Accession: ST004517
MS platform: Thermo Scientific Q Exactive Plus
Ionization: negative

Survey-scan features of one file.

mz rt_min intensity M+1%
603.2828 11.43 1.9e5 40
492.3328 11.43 1.4e5 27
623.3092 11.43 1.1e5 -
619.2769 11.43 1.0e5 -
259.1011 11.44 1.4e5 -
956.4128 11.44 1.3e5 47
568.3304 11.44 1.3e5 -
508.3280 11.45 3.1e5 35
356.1755 11.45 2.8e5 40
532.2358 11.45 2.1e5 28
414.2322 11.45 1.9e5 27
489.7398 11.45 1.8e5 71
357.0982 11.45 1.7e5 -
510.7552 11.45 1.5e5 -
288.6169 11.45 1.5e5 23
239.0926 11.45 1.4e5 -
257.0823 11.46 2.9e5 16
555.3124 11.46 1.4e5 -
515.3049 11.46 1.1e5 -
610.3599 11.48 3.8e5 33
551.3052 11.48 3.0e5 34
359.1617 11.48 1.9e5 -
467.2652 11.48 1.5e5 -
228.1607 11.48 1.1e5 -
563.2687 11.50 7.4e5 32
421.2600 11.50 1.0e5 30
569.3336 11.51 8.9e5 31
483.2062 11.51 2.5e5 24
552.1364 11.51 1.5e5 -
474.2866 11.51 1.0e5 36
415.0674 11.52 1.4e5 -
489.1406 11.52 7.7e5 25
572.3262 11.52 3.2e5 37
423.2871 11.52 2.2e5 29
395.2440 11.52 1.4e5 22
479.3015 11.52 1.1e5 27
349.2023 11.52 1.0e5 -
513.3435 11.54 9.7e5 28
498.2899 11.54 8.0e5 31
497.3124 11.54 3.3e5 23
532.2892 11.54 3.0e5 35
527.2981 11.54 2.4e5 -
564.2264 11.54 1.1e5 -
425.2007 11.55 6.0e5 21
621.2936 11.55 4.6e5 36
633.3128 11.55 4.4e5 36
472.2091 11.55 4.0e5 26
478.3174 11.55 3.9e5 27
637.2885 11.55 1.4e5 34
359.1616 11.55 1.2e5 -
813.4879 11.56 9.2e5 50
767.4797 11.56 1.8e5 -
537.2142 11.56 1.3e5 -
459.0937 11.58 9.0e5 22
480.2792 11.58 6.2e5 39
359.0775 11.58 3.7e5 20
462.3228 11.58 2.6e5 -
524.2691 11.58 1.9e5 35
422.2301 11.58 1.3e5 -
596.1623 11.58 1.2e5 -
399.2215 11.58 1.2e5 -
503.1198 11.59 5.6e5 30
533.1668 11.59 5.3e5 27
452.3021 11.59 1.5e5 -
621.2744 11.59 1.1e5 43
511.2739 11.60 2.7e5 27
287.2230 11.60 2.7e5 20
570.2743 11.60 2.6e5 32
523.3280 11.60 1.4e5 23
520.3281 11.60 1.3e5 -
362.1977 11.60 1.2e5 23
406.2233 11.60 9.9e4 -
229.1446 11.61 3.0e5 18
593.1513 11.61 1.4e5 34
567.2997 11.62 4.0e5 34
549.1254 11.62 1.5e5 28
499.1978 11.62 1.5e5 34
577.1929 11.62 5.1e5 31
549.3555 11.62 2.3e5 -
561.3184 11.62 1.5e5 -
391.1778 11.62 1.1e5 -
436.3070 11.62 9.9e4 -
533.3603 11.63 1.1e5 -
551.3051 11.65 5.1e5 35
427.2163 11.65 3.5e5 29
547.1462 11.65 4.5e5 32
497.2947 11.65 2.9e5 28
262.1451 11.65 2.5e5 -
571.2952 11.65 1.6e5 32
545.2792 11.65 1.4e5 -
214.8802 11.67 7.1e5 -
621.2191 11.67 4.2e5 32
307.1189 11.67 2.9e5 -
216.8771 11.67 2.1e5 -
241.8992 11.67 2.0e5 -
624.3391 11.67 2.0e5 -
556.3210 11.67 1.8e5 -
637.1777 11.67 1.7e5 34
405.2647 11.67 1.4e5 -
335.1866 11.67 1.3e5 17
195.8109 11.67 1.1e5 -
423.2754 11.68 4.7e5 27
589.3031 11.68 3.0e5 32
515.2290 11.68 2.3e5 35
565.2839 11.69 6.9e5 32
665.2451 11.69 3.4e5 36
569.1929 11.69 2.9e5 36
299.1402 11.69 2.8e5 -
465.3223 11.69 2.2e5 33
571.2087 11.71 7.3e5 33
591.1721 11.71 4.2e5 31
439.2703 11.71 3.6e5 23
485.2216 11.71 3.3e5 25
681.2036 11.71 1.8e5 32
319.1916 11.71 1.5e5 -
520.3644 11.71 1.2e5 -
251.1291 11.71 1.1e5 -
709.2713 11.72 3.1e5 38
257.1762 11.72 1.6e5 -
479.3018 11.72 1.3e5 25
274.1452 11.72 1.1e5 -
478.3176 11.73 5.4e5 30
419.2078 11.73 4.8e5 26
635.1982 11.73 4.5e5 36
529.2846 11.73 4.2e5 24
101.9809 11.73 2.8e5 -
753.3195 11.73 2.4e5 -
725.2296 11.73 1.6e5 40
559.2763 11.73 1.4e5 34
207.9187 11.73 9.9e4 -
399.2212 11.75 3.9e5 26
799.3262 11.76 1.1e6 45
463.3068 11.76 8.8e5 30
797.3471 11.76 2.1e5 -
525.2533 11.76 2.0e5 -
515.3053 11.76 1.9e5 -
221.0820 11.76 1.1e5 -
843.3779 11.77 9.1e5 41
289.0707 11.77 4.8e5 -
679.2243 11.77 4.8e5 36
341.1972 11.77 3.3e5 -
342.1745 11.77 2.8e5 -
411.2391 11.77 2.6e5 26
413.2011 11.77 2.1e5 -
841.3985 11.77 1.8e5 -
462.3226 11.77 1.6e5 -
619.2772 11.77 1.6e5 -
769.2780 11.77 1.5e5 48
441.2412 11.78 9.1e5 19
833.5430 11.78 8.9e5 52
505.1898 11.78 7.8e5 24
490.2431 11.78 4.8e5 30
723.2506 11.78 4.1e5 36
327.2178 11.78 3.9e5 21
515.2689 11.78 3.3e5 38
448.3070 11.78 2.7e5 -
506.3484 11.78 2.2e5 -
469.3174 11.78 2.2e5 -
551.1956 11.78 2.0e5 32
97.4394 11.78 1.7e5 -
885.4272 11.78 1.5e5 -
101.3175 11.78 1.5e5 -
112.8190 11.78 1.3e5 -
343.2129 11.78 1.2e5 -
84.0077 11.78 1.1e5 -
330.2370 11.78 1.0e5 -
931.4356 11.80 8.3e5 40
427.2160 11.80 7.5e5 19
887.4068 11.80 7.4e5 54
767.2992 11.80 3.2e5 34
539.3236 11.80 2.1e5 25
529.3386 11.80 1.8e5 -
813.3042 11.80 1.4e5 41
325.2022 11.80 1.3e5 -
311.2231 11.80 1.2e5 -
545.3154 11.80 1.1e5 -
557.3153 11.80 9.9e4 -
146.9660 11.81 9.1e5 -
519.3446 11.81 7.7e5 31
505.3290 11.81 4.6e5 -
478.3177 11.81 4.6e5 28
556.3318 11.81 3.5e5 28
540.2753 11.81 3.4e5 29
573.2244 11.81 2.3e5 -
583.2950 11.81 1.9e5 -
549.2891 11.81 1.5e5 -
527.2691 11.81 1.4e5 -
455.2653 11.81 1.3e5 36
857.3570 11.81 1.3e5 41
523.2738 11.81 1.2e5 28
403.2493 11.82 5.7e5 25
524.3421 11.82 5.3e5 35
975.4458 11.82 5.1e5 55
1019.4739 11.82 4.3e5 55
649.3960 11.82 4.3e5 35
987.5560 11.82 4.2e5 55
941.5482 11.82 3.1e5 62
449.2548 11.82 2.1e5 26
635.3286 11.82 2.1e5 39
811.3269 11.82 2.1e5 45
